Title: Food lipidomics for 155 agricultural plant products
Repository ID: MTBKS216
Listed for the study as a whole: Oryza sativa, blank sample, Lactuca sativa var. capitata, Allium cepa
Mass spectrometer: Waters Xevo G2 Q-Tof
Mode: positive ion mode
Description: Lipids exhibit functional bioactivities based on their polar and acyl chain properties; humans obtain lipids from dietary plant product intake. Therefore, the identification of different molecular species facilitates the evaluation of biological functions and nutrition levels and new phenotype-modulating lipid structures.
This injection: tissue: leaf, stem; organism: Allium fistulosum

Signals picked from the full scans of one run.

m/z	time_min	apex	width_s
739.509	3.29	7.9e2	2
773.526	3.29	5.6e2	3
392.291	3.30	1.2e3	15
312.327	3.30	8.5e2	3
419.309	3.30	3.8e2	4
606.466	3.30	3.4e2	4
784.521	3.30	1.2e3	10
147.937	3.30	9.0e2	2
583.407	3.30	7.3e2	4
589.463	3.30	7.1e2	1
834.525	3.30	4.4e2	1
667.435	3.30	3.7e2	2
818.549	3.31	6.1e2	15
209.085	3.31	4.4e2	2
815.527	3.31	3.2e2	4
717.488	3.31	2.9e2	9
731.502	3.31	2.9e2	9
785.500	3.32	5.7e2	3
502.382	3.32	5.5e2	3
730.554	3.32	3.6e2	3
321.314	3.33	1.4e3	5
425.800	3.33	9.4e2	6
666.531	3.33	7.1e2	3
840.544	3.33	5.2e2	9
686.473	3.33	3.1e2	3
149.931	3.34	1.1e3	10
734.495	3.34	9.8e2	8
545.452	3.34	7.8e2	3
170.132	3.34	7.0e2	6
409.384	3.34	4.0e2	2
642.526	3.34	4.0e2	3
665.487	3.35	1.1e3	5
657.498	3.35	3.6e2	7
756.540	3.35	2.7e2	7
798.559	3.36	1.3e3	4
656.506	3.36	1.3e3	7
808.576	3.36	5.2e2	8
334.258	3.36	4.7e2	6
714.503	3.36	4.3e2	16
774.582	3.36	3.7e2	5
874.540	3.38	1.3e3	5
1175.869	3.38	9.5e2	6
953.586	3.38	8.6e2	15
118.090	3.38	4.1e2	9
560.443	3.41	2.7e2	8
688.496	3.44	8.1e2	3
223.141	3.44	2.7e2	10
307.244	3.45	9.9e2	5
642.527	3.47	8.4e2	12
722.510	3.47	6.4e2	6
333.247	3.47	4.9e2	10
322.258	3.47	3.9e2	10
547.468	3.50	1.2e3	8
826.594	3.50	1.1e3	13
549.416	3.50	8.6e2	8
774.541	3.53	9.9e2	15
850.569	3.57	1.5e3	10
919.587	3.60	7.2e2	10
170.125	3.60	4.4e2	16
701.528	3.63	1.3e3	12
798.566	3.69	9.0e2	14
147.931	3.69	8.9e2	23
804.550	3.69	8.4e2	10
190.957	3.69	6.6e2	25
549.410	3.73	6.4e2	13
809.564	3.77	4.2e2	20
686.491	3.84	9.4e2	8
1459.058	3.84	5.8e2	15
866.587	3.84	3.8e2	15
808.553	3.91	1.0e3	13
814.613	3.95	1.5e3	13
800.557	3.95	8.8e2	11
689.515	3.98	6.6e2	17
1527.144	3.98	6.1e2	13
1479.085	3.98	5.3e2	17
903.567	4.12	9.7e2	11
171.151	4.12	5.0e2	15
921.554	4.20	8.7e2	17
920.584	4.23	1.5e3	11
759.447	4.23	1.3e3	15
949.665	4.23	9.5e2	7
965.607	4.23	5.7e2	17
1449.066	4.23	5.4e2	8
818.630	4.27	4.9e2	15
798.506	4.27	3.3e2	17
1473.070	4.30	8.6e2	28
688.492	4.30	6.6e2	17
974.677	4.34	4.5e2	13
747.585	4.41	7.7e2	12
885.548	4.44	1.4e3	10
568.428	4.44	9.6e2	13
967.601	4.44	7.1e2	13
167.035	4.44	2.9e2	14
569.431	4.48	9.1e2	12
391.295	4.48	6.5e2	19
840.629	4.48	3.9e2	12
547.484	4.51	5.0e2	6
595.502	4.55	7.1e2	10
819.529	4.55	6.3e2	10
836.618	4.55	4.6e2	10
170.129	4.58	6.1e2	19
844.670	4.58	3.0e2	10
688.484	4.60	6.9e2	14
816.615	4.60	4.9e2	6
241.204	4.60	4.7e2	11
620.521	4.63	1.4e3	6
779.539	4.63	6.3e2	13
792.552	4.63	3.9e2	12
919.529	4.63	3.9e2	9
1007.629	4.65	7.0e2	10
808.574	4.65	6.4e2	11
717.514	4.65	5.4e2	13
779.575	4.65	5.2e2	10
468.478	4.67	1.5e3	14
808.587	4.67	9.6e2	12
947.580	4.67	5.6e2	6
786.477	4.67	4.7e2	15
975.565	4.70	1.2e3	20
746.604	4.70	8.5e2	13
785.682	4.70	5.7e2	19
690.508	4.70	4.9e2	19
961.616	4.70	4.4e2	26
1154.783	4.70	4.0e2	6
799.600	4.73	1.1e3	9
452.443	4.73	8.3e2	13
785.662	4.73	5.4e2	14
873.524	4.73	4.0e2	15
551.414	4.73	2.8e2	14
495.479	4.77	1.3e3	9
612.553	4.77	1.1e3	15
510.517	4.77	5.7e2	9
614.556	4.77	3.7e2	6
806.575	4.77	2.8e2	14
747.599	4.80	8.9e2	20
623.527	4.80	3.9e2	16
525.548	4.80	3.9e2	12
335.262	4.83	9.8e2	13
180.103	4.87	1.4e3	6
804.650	4.87	7.5e2	9
582.543	4.87	7.4e2	6
774.611	4.87	5.7e2	12
568.426	4.87	5.2e2	9
575.502	4.87	4.4e2	17
751.632	4.87	2.6e2	11
190.956	4.91	7.0e2	19
171.151	4.91	4.1e2	14
167.033	4.91	4.0e2	10
757.555	4.93	9.4e2	12
781.543	4.93	7.8e2	20
628.550	4.93	6.7e2	10
888.560	4.93	4.5e2	7
391.276	4.94	9.5e2	12
170.131	4.94	6.8e2	34
551.423	4.94	5.2e2	11
873.557	4.94	3.2e2	19
796.616	4.94	2.9e2	20
391.283	4.96	1.1e3	37
757.538	4.96	1.0e3	14
190.961	4.96	4.5e2	22
430.382	4.96	3.8e2	10
338.338	4.96	2.8e2	22
567.495	4.96	2.8e2	3
118.087	4.97	3.8e2	5
627.550	4.97	3.1e2	14
574.512	4.98	8.5e2	7
748.644	5.00	8.8e2	11
450.470	5.00	5.1e2	6
904.574	5.00	3.7e2	15
648.555	5.00	3.2e2	7
910.536	5.03	1.3e3	10
633.469	5.03	7.1e2	9
748.678	5.03	3.4e2	11
681.612	5.03	3.2e2	11
710.476	5.03	3.1e2	27
650.638	5.06	1.4e3	7
787.592	5.06	1.3e3	13
749.666	5.06	4.4e2	9
782.643	5.10	1.5e3	13
610.468	5.10	1.2e3	13
551.435	5.10	6.2e2	13
170.125	5.10	4.9e2	13
603.532	5.10	3.6e2	13
811.596	5.10	3.4e2	15
844.611	5.13	5.1e2	11
654.612	5.19	8.0e2	11
654.581	5.19	7.8e2	14
615.246	5.19	7.2e2	7
668.656	5.19	5.3e2	6
1464.993	5.19	2.8e2	6
1340.303	5.21	1.1e3	8
894.004	5.22	8.6e2	4
572.446	5.22	4.3e2	7
554.458	5.24	6.9e2	10
896.666	5.24	6.0e2	9
899.511	5.24	3.6e2	7
896.708	5.24	3.4e2	6
887.575	5.26	1.2e3	5
777.648	5.28	1.2e3	8
788.602	5.28	1.1e3	11
638.581	5.28	3.0e2	9
493.493	5.28	2.9e2	5
1018.754	5.30	1.4e3	5
872.556	5.30	1.3e3	11
873.575	5.30	9.4e2	5
783.574	5.30	9.4e2	19
866.671	5.30	6.1e2	9
660.607	5.30	3.0e2	11
842.675	5.33	6.0e2	13
799.610	5.33	5.2e2	19
781.563	5.33	3.6e2	10
840.650	5.35	1.5e3	15
657.621	5.35	1.4e3	6
800.639	5.35	1.3e3	8
801.656	5.35	8.1e2	4
602.515	5.35	5.2e2	10
149.934	5.35	4.6e2	17
543.490	5.35	4.1e2	14
844.593	5.37	6.3e2	23
596.532	5.40	1.0e3	6
829.635	5.40	3.2e2	20
546.510	5.43	1.5e3	8
551.417	5.43	1.2e3	13
891.538	5.43	8.5e2	13
669.614	5.43	8.5e2	7
170.129	5.43	5.6e2	15
785.569	5.43	3.1e2	10
191.103	5.46	8.0e2	11
747.605	5.46	7.9e2	15
203.178	5.46	5.4e2	7
887.572	5.46	4.5e2	11
710.472	5.46	3.2e2	21
664.624	5.46	3.0e2	9
1019.783	5.49	1.4e3	7
812.622	5.49	1.2e3	8
826.632	5.51	1.5e3	6
690.504	5.51	7.4e2	19
951.594	5.55	1.3e3	5
341.305	5.55	9.7e2	6
1024.747	5.55	7.7e2	9
820.690	5.55	4.3e2	10
845.598	5.55	3.9e2	16
392.276	5.55	3.7e2	9
712.489	5.55	3.2e2	26
688.492	5.57	9.1e2	11
149.929	5.57	5.9e2	10
891.521	5.57	2.6e2	15
147.935	5.59	8.7e2	8
763.611	5.59	2.8e2	9
1051.778	5.60	5.8e2	4
1050.768	5.60	4.0e2	5
663.620	5.60	4.0e2	3
845.617	5.60	3.7e2	7
558.494	5.60	3.4e2	5
715.507	5.60	2.9e2	5
832.682	5.62	9.5e2	8
783.562	5.62	7.7e2	8
833.662	5.62	5.9e2	3
761.601	5.62	2.8e2	6
279.158	5.62	2.7e2	8
190.957	5.63	1.1e3	26
860.636	5.63	8.6e2	5
1192.831	5.63	4.6e2	8
395.368	5.63	4.1e2	18
714.505	5.63	3.9e2	14
129.099	5.63	3.2e2	8
868.715	5.63	2.9e2	5
1575.166	5.65	5.0e2	4
1577.162	5.65	3.3e2	4
872.638	5.66	1.5e3	5
391.278	5.66	8.8e2	11
840.654	5.66	7.8e2	5
381.411	5.66	7.7e2	4
1001.743	5.66	6.2e2	5
785.582	5.66	4.6e2	7
811.622	5.66	3.5e2	5
998.791	5.66	3.4e2	5
599.500	5.66	3.2e2	12
704.616	5.68	1.3e3	5
690.518	5.68	6.4e2	8
716.516	5.68	3.8e2	6
875.603	5.68	3.5e2	8
392.292	5.68	2.9e2	7
575.501	5.69	7.4e2	33
756.551	5.69	7.4e2	7
740.688	5.69	4.7e2	7
188.958	5.70	1.1e3	13
907.549	5.70	1.0e3	5
575.506	5.70	9.9e2	9
170.130	5.70	8.8e2	5
690.596	5.70	8.7e2	5
687.626	5.70	8.3e2	7
784.564	5.70	6.8e2	4
617.595	5.70	5.8e2	2
895.699	5.70	5.8e2	7
568.426	5.70	4.7e2	8
786.613	5.70	3.6e2	6
689.487	5.72	4.1e2	13
665.577	5.72	4.1e2	5
149.024	5.73	1.1e3	5
759.549	5.73	7.3e2	5
805.698	5.73	4.4e2	2
711.675	5.73	3.5e2	5
1479.085	5.73	3.1e2	4
1000.742	5.74	8.8e2	5
573.536	5.74	7.4e2	3
609.537	5.74	6.7e2	6
869.674	5.74	4.2e2	8
397.381	5.74	4.1e2	12
596.594	5.74	2.8e2	5
873.540	5.76	1.1e3	5
1046.797	5.76	8.0e2	6
894.676	5.76	7.5e2	4
799.626	5.76	6.4e2	10
1001.764	5.76	4.7e2	7
983.759	5.76	4.4e2	5
821.614	5.76	3.8e2	4
798.655	5.76	3.1e2	9
869.557	5.76	1.1e3	7
915.555	5.76	8.8e2	2
875.531	5.76	6.8e2	6
552.410	5.76	6.2e2	4
894.716	5.76	4.2e2	6
983.788	5.76	3.2e2	6
392.284	5.76	3.1e2	6
1051.755	5.76	2.8e2	6
966.753	5.77	1.2e3	7
856.671	5.77	9.4e2	5
749.628	5.77	8.6e2	9
578.520	5.77	7.3e2	5
746.597	5.77	6.6e2	5
1051.707	5.77	6.2e2	3
885.541	5.77	5.3e2	9
609.522	5.77	4.8e2	6
748.672	5.77	4.3e2	4
844.588	5.77	4.1e2	6
876.559	5.77	4.0e2	4
896.695	5.77	3.8e2	7
568.440	5.77	3.1e2	5
129.104	5.77	2.7e2	17
894.530	5.78	1.0e3	9
465.463	5.78	5.6e2	4
848.626	5.78	5.4e2	4
896.671	5.78	5.4e2	7
1193.847	5.78	5.2e2	3
984.786	5.78	4.4e2	6
690.488	5.78	4.2e2	5
170.125	5.79	8.5e2	4
149.021	5.79	6.3e2	4
904.566	5.79	5.6e2	3
171.146	5.79	5.2e2	25
710.468	5.79	4.0e2	7
165.096	5.79	3.6e2	7
542.526	5.79	2.8e2	4
391.287	5.80	1.1e3	4
991.743	5.80	2.9e2	8
1073.717	5.81	1.1e3	5
688.500	5.81	5.8e2	3
759.571	5.82	1.3e3	7
616.575	5.82	1.2e3	5
783.648	5.82	1.1e3	9
785.649	5.82	1.0e3	8
780.554	5.82	8.2e2	14
959.628	5.82	8.1e2	6
165.087	5.82	6.1e2	4
714.499	5.82	3.5e2	6
784.579	5.84	7.8e2	11
785.606	5.84	6.1e2	6
1067.797	5.84	5.2e2	4
1126.821	5.84	3.4e2	7
834.682	5.84	3.1e2	5
835.674	5.84	2.8e2	8
369.349	5.86	1.4e3	5
954.753	5.86	1.2e3	7
553.436	5.86	1.1e3	11
579.536	5.86	1.1e3	7
835.642	5.86	1.0e3	6
809.622	5.86	5.8e2	4
892.520	5.86	3.6e2	8
868.694	5.88	1.4e3	6
655.647	5.88	1.2e3	8
901.544	5.88	1.0e3	8
802.641	5.88	6.4e2	9
895.554	5.88	6.0e2	8
868.678	5.90	1.4e3	10
854.708	5.90	1.2e3	6
839.669	5.90	7.8e2	12
693.656	5.90	7.8e2	8
901.557	5.90	7.3e2	13
712.459	5.90	3.2e2	5
691.494	5.90	3.0e2	26
992.763	5.91	5.9e2	10
1195.887	5.91	5.1e2	12
118.085	5.91	2.7e2	14
855.697	5.93	9.4e2	13
1004.792	5.93	5.0e2	7
167.034	5.93	3.7e2	29
908.520	5.93	3.0e2	12
1159.539	5.95	9.0e2	6
1002.749	5.95	8.3e2	11
551.429	5.95	8.0e2	12
